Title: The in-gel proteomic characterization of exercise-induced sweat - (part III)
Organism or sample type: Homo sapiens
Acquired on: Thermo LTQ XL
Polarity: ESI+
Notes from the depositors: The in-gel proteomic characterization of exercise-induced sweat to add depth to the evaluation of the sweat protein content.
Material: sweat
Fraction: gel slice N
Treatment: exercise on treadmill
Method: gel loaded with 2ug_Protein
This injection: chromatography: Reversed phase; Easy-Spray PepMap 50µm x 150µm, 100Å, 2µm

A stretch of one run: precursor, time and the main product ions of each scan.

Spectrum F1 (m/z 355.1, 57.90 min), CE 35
m/z (Th);intensity (%)
267.1;100
284.9;16
337.2;3
339.2;4

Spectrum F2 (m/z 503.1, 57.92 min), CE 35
m/z (Th);intensity (%)
221.0;6
265.1;6
281.0;100
298.3;8
299.0;4
341.2;12
395.2;4
414.6;6
415.2;28
466.3;3
467.2;4
484.0;9
485.1;26
486.3;6

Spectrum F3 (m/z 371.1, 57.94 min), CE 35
m/z (Th);intensity (%)
129.0;4
147.1;6
226.7;3
240.7;4
259.1;5
281.2;5
282.2;7
283.1;8
309.1;3
311.1;4
323.7;4
327.1;4
329.1;6
330.0;5
335.3;10
352.2;15
353.2;40
355.1;100

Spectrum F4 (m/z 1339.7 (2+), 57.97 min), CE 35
m/z (Th);intensity (%)
833.5;44
848.8;16
854.5;35
868.9;26
1026.0;23
1157.4;51
1237.0;50
1248.0;23
1265.4;18
1288.4;35
1313.6;100
1320.1;25
1418.6;22
1445.2;32
1504.1;20
1811.6;18
1831.6;16
1860.8;16

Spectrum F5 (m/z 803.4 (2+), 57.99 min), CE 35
m/z (Th);intensity (%)
443.1;15
609.4;23
634.3;16
684.2;51
723.2;32
724.6;18
739.5;22
751.5;16
761.5;16
764.8;35
782.8;29
785.4;100
786.5;19
794.5;17
902.8;17
922.5;67
1117.2;20
1163.8;51

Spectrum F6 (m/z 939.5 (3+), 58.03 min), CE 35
m/z (Th);intensity (%)
669.8;18
674.5;18
765.4;35
892.0;19
893.7;25
920.8;100
921.8;25
962.5;31
1074.3;23
1092.1;20
1169.7;21
1171.2;24
1236.9;26
1254.0;17
1286.6;18
1353.9;27
1364.9;21
1452.8;31

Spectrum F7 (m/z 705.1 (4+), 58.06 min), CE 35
m/z (Th);intensity (%)
249.0;17
454.7;16
500.4;21
535.3;17
584.9;20
641.5;25
668.3;18
669.3;16
686.2;100
686.9;19
687.5;70
732.6;22
768.0;21
769.2;16
824.5;22
825.6;20
857.6;21
874.3;22

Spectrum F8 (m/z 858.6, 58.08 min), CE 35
m/z (Th);intensity (%)
339.1;9
402.9;11
555.3;9
643.4;11
725.9;19
732.2;12
761.9;9
792.1;12
797.8;17
803.9;20
812.9;18
822.5;15
829.4;12
838.2;11
839.6;31
840.6;100
841.5;12
843.3;11

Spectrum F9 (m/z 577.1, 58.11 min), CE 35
m/z (Th);intensity (%)
221.1;25
355.3;28
389.5;33
400.8;14
415.0;15
429.3;14
445.4;11
487.5;37
489.3;18
503.3;15
530.4;14
531.5;59
532.5;17
540.6;15
541.5;12
557.1;20
558.3;80
559.2;100

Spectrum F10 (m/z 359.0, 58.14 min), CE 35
m/z (Th);intensity (%)
267.2;5
268.0;8
269.0;13
270.1;17
271.2;6
287.4;8
299.2;5
302.2;5
313.1;9
315.2;9
323.3;7
326.8;10
330.4;5
339.2;8
340.4;30
341.2;100
342.2;9
343.2;10

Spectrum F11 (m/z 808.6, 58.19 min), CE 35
m/z (Th);intensity (%)
536.4;5
593.1;9
604.1;8
640.3;6
689.6;5
728.6;6
733.9;5
745.4;7
748.3;9
762.6;6
764.5;11
770.3;7
772.5;10
780.4;8
789.4;17
790.3;100
791.3;58
808.8;5

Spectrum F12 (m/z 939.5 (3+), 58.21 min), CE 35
m/z (Th);intensity (%)
517.4;23
526.3;24
765.3;37
768.4;32
894.5;29
895.4;50
899.5;37
901.4;32
910.6;34
921.2;100
922.3;26
982.7;30
1081.3;32
1090.8;40
1168.6;30
1453.1;27
1465.4;46
1917.4;36

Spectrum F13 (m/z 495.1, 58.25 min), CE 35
m/z (Th);intensity (%)
347.2;100
348.2;8
476.3;4
477.3;5

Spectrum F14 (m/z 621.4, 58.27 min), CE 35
m/z (Th);intensity (%)
273.2;12
329.3;10
331.2;21
371.2;13
387.3;13
389.3;23
429.5;32
445.4;13
447.4;21
487.4;42
503.6;8
504.9;8
505.5;29
545.4;33
563.5;100
564.5;24
602.7;8
603.5;13

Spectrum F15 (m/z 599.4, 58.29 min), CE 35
m/z (Th);intensity (%)
175.0;54
231.0;11
232.3;18
233.0;98
251.2;6
291.0;100
309.0;17
348.3;11
349.2;54
367.1;12
406.9;40
425.3;12
465.1;20
483.1;6
523.2;9
541.3;16
580.3;7
581.3;22

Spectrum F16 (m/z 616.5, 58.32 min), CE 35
m/z (Th);intensity (%)
233.0;10
291.1;8
348.5;3
349.2;8
407.1;6
597.4;3
598.6;17
599.3;100

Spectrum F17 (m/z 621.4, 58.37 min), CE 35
m/z (Th);intensity (%)
273.1;28
329.3;15
331.3;44
371.3;36
387.3;28
389.2;33
429.4;65
445.4;32
447.3;35
487.5;99
488.5;18
503.5;27
505.5;16
545.5;100
546.5;17
563.5;72
564.5;13
603.6;20

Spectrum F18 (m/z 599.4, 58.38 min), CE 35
m/z (Th);intensity (%)
175.1;35
231.1;7
233.0;100
290.4;16
291.1;79
309.1;14
348.4;11
349.1;48
367.2;9
406.4;10
407.2;29
425.3;13
465.1;20
483.2;11
497.4;5
523.1;11
541.3;31
580.8;9

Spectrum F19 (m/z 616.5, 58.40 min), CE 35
m/z (Th);intensity (%)
233.2;6
291.0;8
349.1;7
407.0;6
599.3;100

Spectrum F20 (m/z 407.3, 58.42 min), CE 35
m/z (Th);intensity (%)
376.3;100
388.4;4
389.4;6

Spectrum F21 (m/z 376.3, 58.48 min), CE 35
m/z (Th);intensity (%)
209.2;20
210.2;4
219.2;3
275.3;7
292.5;17
293.3;60
302.3;100
358.3;16

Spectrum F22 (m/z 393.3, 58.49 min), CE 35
m/z (Th);intensity (%)
376.3;100

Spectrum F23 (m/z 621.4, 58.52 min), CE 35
m/z (Th);intensity (%)
273.3;16
329.3;18
331.3;36
371.3;22
387.4;22
389.3;35
429.4;63
445.4;24
447.5;20
487.4;66
488.4;15
503.4;15
505.5;17
545.5;80
546.5;17
563.5;100
564.6;25
603.5;20

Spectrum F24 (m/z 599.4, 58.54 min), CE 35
m/z (Th);intensity (%)
174.4;11
175.1;33
232.4;12
233.1;87
291.1;100
309.2;16
348.3;12
349.1;56
367.2;11
406.9;35
425.5;8
465.2;24
523.4;11
541.2;28
555.6;9
580.9;33
581.8;7
582.4;8

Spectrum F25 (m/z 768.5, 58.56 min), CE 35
m/z (Th);intensity (%)
415.2;30
672.7;25
681.5;37
689.0;22
690.9;24
697.7;22
706.5;27
707.8;59
721.8;28
722.6;48
723.6;22
732.5;22
737.5;24
740.2;22
750.0;100
750.9;76
751.6;29
768.9;36

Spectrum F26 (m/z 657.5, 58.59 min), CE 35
m/z (Th);intensity (%)
231.0;8
232.4;18
233.2;100
290.3;13
291.0;100
309.2;15
348.3;8
349.1;75
367.1;17
406.1;4
407.1;60
425.1;10
465.1;32
483.5;4
523.1;12
581.2;8
599.1;17
639.1;22

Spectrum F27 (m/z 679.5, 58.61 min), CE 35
m/z (Th);intensity (%)
331.2;40
371.3;20
387.4;20
389.3;44
429.3;45
445.3;26
447.4;37
487.4;74
503.4;30
505.4;24
545.5;88
546.5;19
561.5;23
603.5;100
604.5;22
621.5;62
661.6;23
679.6;20

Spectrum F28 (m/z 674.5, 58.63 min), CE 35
m/z (Th);intensity (%)
233.0;10
290.9;10
349.1;8
407.1;6
465.0;4
656.6;16
657.2;100

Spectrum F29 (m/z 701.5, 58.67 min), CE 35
m/z (Th);intensity (%)
218.8;8
277.1;12
290.7;10
334.9;9
389.3;9
425.4;32
451.1;10
515.3;9
566.9;10
631.6;10
641.3;10
655.5;25
657.2;72
658.3;83
665.3;10
683.1;100
684.2;24
701.3;11

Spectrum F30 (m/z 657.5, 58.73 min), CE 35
m/z (Th);intensity (%)
230.6;6
233.0;100
288.9;6
290.4;18
291.2;67
309.2;9
348.4;18
349.0;46
367.3;14
407.1;46
425.3;11
465.1;18
523.0;12
581.0;10
599.0;12
599.6;7
638.7;10
639.3;21

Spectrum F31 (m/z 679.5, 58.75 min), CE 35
m/z (Th);intensity (%)
331.3;31
389.4;29
429.4;35
445.4;22
447.3;23
487.4;63
503.4;21
505.5;22
545.5;86
546.6;23
561.4;25
563.6;20
603.5;88
604.6;26
621.4;100
622.5;36
661.5;29
679.6;19

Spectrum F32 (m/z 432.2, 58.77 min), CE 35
m/z (Th);intensity (%)
413.2;5
414.6;29
415.2;100

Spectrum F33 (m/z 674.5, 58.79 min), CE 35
m/z (Th);intensity (%)
233.2;5
290.8;12
348.9;12
406.9;7
465.4;4
655.5;3
656.4;18
657.1;100
658.0;4

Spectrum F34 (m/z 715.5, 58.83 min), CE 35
m/z (Th);intensity (%)
230.9;14
232.9;92
290.4;18
291.0;100
348.2;10
349.0;76
367.3;17
406.4;10
407.1;66
425.2;16
465.1;41
483.2;9
523.2;25
581.5;10
639.0;10
657.4;13
696.5;12
697.3;8

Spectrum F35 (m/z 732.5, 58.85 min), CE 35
m/z (Th);intensity (%)
232.9;9
290.9;11
349.1;8
406.4;4
407.1;4
465.2;5
714.6;9
715.3;100

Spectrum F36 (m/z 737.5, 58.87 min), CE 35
m/z (Th);intensity (%)
331.4;24
389.3;25
429.5;17
447.4;31
487.4;34
503.4;19
505.6;22
545.5;55
561.5;22
563.5;17
603.6;76
604.6;18
619.5;18
661.6;55
662.5;21
679.7;100
680.6;32
737.8;26

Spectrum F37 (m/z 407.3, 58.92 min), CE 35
m/z (Th);intensity (%)
156.8;36
159.0;43
174.2;13
174.9;75
189.1;17
215.2;16
217.2;15
230.6;23
233.0;98
235.6;13
291.1;66
297.1;13
309.1;20
348.8;30
351.3;28
379.2;38
388.3;55
389.3;100

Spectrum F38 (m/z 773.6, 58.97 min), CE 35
m/z (Th);intensity (%)
233.0;87
289.1;12
290.5;36
291.2;75
348.4;32
349.1;95
367.2;20
406.9;100
425.1;15
465.1;90
483.1;18
522.5;19
523.3;41
580.9;25
639.5;21
697.1;14
715.3;25
755.1;33

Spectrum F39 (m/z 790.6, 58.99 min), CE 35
m/z (Th);intensity (%)
233.2;5
290.9;11
349.0;9
406.8;11
465.2;6
523.0;5
772.7;21
773.4;100

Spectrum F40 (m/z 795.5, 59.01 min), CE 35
m/z (Th);intensity (%)
331.3;30
389.3;45
487.4;35
503.4;38
505.5;41
545.4;66
561.4;44
563.5;38
603.5;90
621.6;32
661.6;100
662.6;33
679.6;30
719.6;81
720.7;34
737.6;98
738.7;36
795.8;75

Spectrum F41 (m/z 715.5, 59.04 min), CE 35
m/z (Th);intensity (%)
231.4;9
233.2;74
272.5;22
291.2;80
348.8;100
388.8;13
401.5;24
406.7;18
407.3;11
425.5;36
522.6;9
593.0;16
643.6;28
657.4;11
679.6;27
696.5;16
697.5;18
715.9;22

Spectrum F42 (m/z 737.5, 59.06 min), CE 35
m/z (Th);intensity (%)
371.2;18
387.3;19
389.3;47
445.4;22
447.4;44
487.4;79
503.4;36
505.4;18
545.3;39
563.5;37
603.5;79
604.6;28
661.7;100
662.8;30
679.1;43
679.8;88
719.7;27
737.3;30

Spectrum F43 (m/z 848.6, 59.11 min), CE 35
m/z (Th);intensity (%)
290.8;7
348.9;9
407.0;5
464.9;6
523.0;6
581.0;4
830.6;16
831.3;100

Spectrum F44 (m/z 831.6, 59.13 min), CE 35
m/z (Th);intensity (%)
291.0;39
348.0;7
349.1;100
406.9;51
425.2;12
465.3;54
483.7;20
523.0;16
580.5;25
581.6;16
638.7;11
639.7;7
697.0;26
753.1;20
755.1;20
772.8;21
773.8;14
813.3;28

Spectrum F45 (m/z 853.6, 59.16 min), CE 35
m/z (Th);intensity (%)
331.4;28
389.4;30
545.5;49
561.5;39
563.4;29
603.5;77
619.6;29
621.6;25
661.6;84
677.5;26
679.5;33
719.7;100
720.7;29
735.6;28
777.6;96
778.7;42
795.7;50
853.8;85

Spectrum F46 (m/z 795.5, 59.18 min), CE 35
m/z (Th);intensity (%)
331.3;39
445.5;22
447.5;55
487.4;25
503.6;28
545.6;48
546.5;21
561.6;29
563.5;25
603.7;100
621.7;24
661.6;51
662.6;35
679.7;17
719.7;91
737.6;94
738.6;39
795.7;56

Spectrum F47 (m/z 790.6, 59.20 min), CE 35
m/z (Th);intensity (%)
289.0;5
291.0;7
349.1;23
407.2;5
465.2;5
523.6;4
580.6;4
733.9;4
773.1;100
773.8;12

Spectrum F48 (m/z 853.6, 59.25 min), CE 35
m/z (Th);intensity (%)
389.4;22
429.4;22
447.6;29
503.3;20
545.5;23
561.5;33
603.5;66
661.7;96
662.8;23
677.7;15
679.6;24
719.6;100
720.8;23
777.7;73
795.2;16
795.8;46
835.9;25
853.7;54

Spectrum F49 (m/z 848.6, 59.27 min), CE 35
m/z (Th);intensity (%)
289.8;3
290.8;12
349.2;16
406.8;11
407.5;3
490.0;3
522.4;6
523.2;16
660.7;3
772.9;7
812.2;4
815.9;4
820.1;4
830.9;100
831.6;92

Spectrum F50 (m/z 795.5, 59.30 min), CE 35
m/z (Th);intensity (%)
389.3;42
429.6;37
445.5;28
487.4;54
488.3;21
545.5;48
546.6;28
561.7;35
603.6;100
619.6;45
661.6;80
662.7;58
719.7;53
720.7;27
736.7;39
737.7;42
777.5;32
795.8;48

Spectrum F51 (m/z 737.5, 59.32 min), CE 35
m/z (Th);intensity (%)
445.6;38
446.4;32
447.4;33
487.4;65
545.6;100
546.5;30
561.5;49
563.6;30
603.6;99
621.6;33
661.6;99
662.4;46
679.4;91
680.8;37
690.7;64
691.7;32
719.6;27
737.6;71

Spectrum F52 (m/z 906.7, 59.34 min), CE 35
m/z (Th);intensity (%)
291.1;8
349.0;5
406.7;15
464.1;4
465.2;4
522.9;4
580.9;10
639.2;4
754.8;5
792.9;4
831.2;5
888.6;13
889.4;100

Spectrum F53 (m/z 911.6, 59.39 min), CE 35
m/z (Th);intensity (%)
331.5;22
389.3;18
447.3;21
487.5;17
545.5;22
603.6;27
619.5;23
661.5;45
677.7;38
719.5;47
737.8;19
777.7;57
778.7;17
835.7;71
836.8;23
853.7;84
854.7;30
911.8;100

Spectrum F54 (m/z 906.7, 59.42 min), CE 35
m/z (Th);intensity (%)
291.2;5
406.8;6
407.5;10
464.9;5
465.6;3
508.5;3
521.0;5
656.7;4
888.7;10
889.4;100

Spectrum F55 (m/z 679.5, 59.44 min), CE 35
m/z (Th);intensity (%)
273.2;33
371.5;29
389.4;35
429.4;76
447.3;35
448.1;22
487.4;52
503.7;40
505.5;30
545.5;72
546.6;37
563.5;22
603.6;93
604.6;28
621.5;75
622.6;36
661.2;100
662.0;42

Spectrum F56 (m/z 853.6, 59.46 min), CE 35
m/z (Th);intensity (%)
389.2;46
447.6;34
504.7;26
505.6;27
545.4;29
603.8;52
619.7;20
661.6;45
679.4;25
719.7;62
720.5;17
737.3;17
777.7;56
778.8;19
795.6;48
796.7;35
835.5;24
853.5;100

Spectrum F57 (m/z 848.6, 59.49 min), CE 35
m/z (Th);intensity (%)
291.2;7
348.2;5
349.3;3
406.8;3
424.7;6
464.3;3
482.8;10
523.4;3
619.9;4
638.8;6
639.6;3
642.5;4
675.8;4
831.3;100

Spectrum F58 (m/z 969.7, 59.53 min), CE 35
m/z (Th);intensity (%)
447.4;14
505.5;13
563.4;16
603.4;12
619.6;13
621.6;19
661.4;23
719.6;29
735.8;13
778.1;23
793.8;19
835.7;38
836.7;19
893.2;14
893.9;25
911.9;37
913.0;19
969.9;100

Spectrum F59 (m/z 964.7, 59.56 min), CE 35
m/z (Th);intensity (%)
405.4;8
523.0;15
581.5;5
638.6;5
640.4;4
697.2;20
811.8;8
946.8;100
947.5;61

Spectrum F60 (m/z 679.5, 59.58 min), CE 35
m/z (Th);intensity (%)
273.2;21
331.4;32
371.4;34
387.4;22
389.3;40
429.6;33
445.2;29
447.4;19
487.4;78
503.6;26
505.5;42
545.5;88
562.5;17
603.6;96
604.4;41
621.6;100
661.6;42
679.6;27

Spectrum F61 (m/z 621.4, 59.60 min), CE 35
m/z (Th);intensity (%)
273.3;15
331.4;71
371.2;36
387.2;17
429.4;65
430.5;40
445.4;16
446.6;15
447.4;32
448.5;17
487.5;68
488.4;19
505.2;17
545.5;100
546.5;25
563.5;82
564.5;30
603.6;32

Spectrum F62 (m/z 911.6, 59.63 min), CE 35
m/z (Th);intensity (%)
331.4;23
389.1;85
487.5;46
505.3;26
603.4;43
661.5;63
677.5;50
719.6;68
720.6;28
738.0;37
738.7;30
777.6;100
778.6;38
806.4;21
836.9;22
853.8;95
864.8;59
911.7;56

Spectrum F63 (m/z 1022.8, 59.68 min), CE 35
m/z (Th);intensity (%)
349.0;10
464.9;11
523.5;5
696.2;8
813.0;15
947.4;4
987.0;3
1004.7;12
1005.4;100

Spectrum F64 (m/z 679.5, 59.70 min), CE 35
m/z (Th);intensity (%)
331.2;30
371.4;29
387.3;20
389.3;46
429.4;53
445.4;49
447.4;37
487.5;100
488.4;24
503.5;31
545.5;91
546.6;25
561.5;21
563.6;22
603.5;92
604.5;47
621.5;87
661.2;39

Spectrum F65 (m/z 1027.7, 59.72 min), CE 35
m/z (Th);intensity (%)
505.6;16
545.5;14
561.6;13
563.7;19
661.6;16
662.8;11
719.6;20
720.5;9
737.7;13
777.7;15
778.9;18
893.5;24
894.5;16
951.4;9
952.1;13
952.9;13
970.1;18
1028.0;100

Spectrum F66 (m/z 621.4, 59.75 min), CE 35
m/z (Th);intensity (%)
329.3;15
331.5;16
371.4;14
387.4;28
389.3;38
429.3;100
430.3;17
445.2;31
446.6;16
487.5;59
488.5;15
503.5;47
505.3;35
545.5;98
546.5;18
563.5;34
564.9;31
603.6;44

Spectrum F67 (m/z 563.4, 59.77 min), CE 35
m/z (Th);intensity (%)
313.2;20
323.5;22
331.4;55
370.4;22
371.3;35
387.3;44
389.3;90
429.2;44
430.6;82
439.1;20
446.6;17
475.2;18
485.6;21
487.4;100
504.5;19
505.4;50
535.7;21
545.5;95

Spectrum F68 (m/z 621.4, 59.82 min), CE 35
m/z (Th);intensity (%)
255.2;33
331.3;39
371.4;30
372.3;13
389.5;46
429.3;65
445.4;32
447.6;42
464.6;15
487.5;100
488.6;18
503.6;25
505.6;15
545.5;80
546.5;28
563.4;42
564.3;17
603.4;40

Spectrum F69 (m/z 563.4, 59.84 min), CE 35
m/z (Th);intensity (%)
273.2;8
281.1;14
331.3;52
332.3;16
335.1;9
342.6;15
372.4;9
389.3;8
421.5;20
429.3;62
447.4;29
475.1;10
487.6;64
500.4;15
505.4;92
544.3;13
545.4;100
546.4;25

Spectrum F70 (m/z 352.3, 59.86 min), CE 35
m/z (Th);intensity (%)
127.2;3
311.2;100
328.3;11
329.2;42

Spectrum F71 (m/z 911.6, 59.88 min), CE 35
m/z (Th);intensity (%)
459.6;19
487.6;40
545.4;13
603.6;20
622.3;25
633.7;24
719.7;34
738.7;25
777.8;15
793.5;28
800.2;13
835.8;86
836.8;36
853.5;49
854.8;64
864.8;100
866.8;14
911.7;35

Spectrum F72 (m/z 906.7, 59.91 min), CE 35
m/z (Th);intensity (%)
407.2;18
465.0;11
503.3;20
523.3;19
577.4;5
639.1;19
804.8;9
889.2;100
889.8;10

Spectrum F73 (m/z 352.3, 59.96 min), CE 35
m/z (Th);intensity (%)
127.1;5
311.2;100
328.2;14
329.0;49

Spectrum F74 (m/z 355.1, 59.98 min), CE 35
m/z (Th);intensity (%)
267.0;100
285.0;20
313.2;9
330.9;10
337.0;5
339.2;6
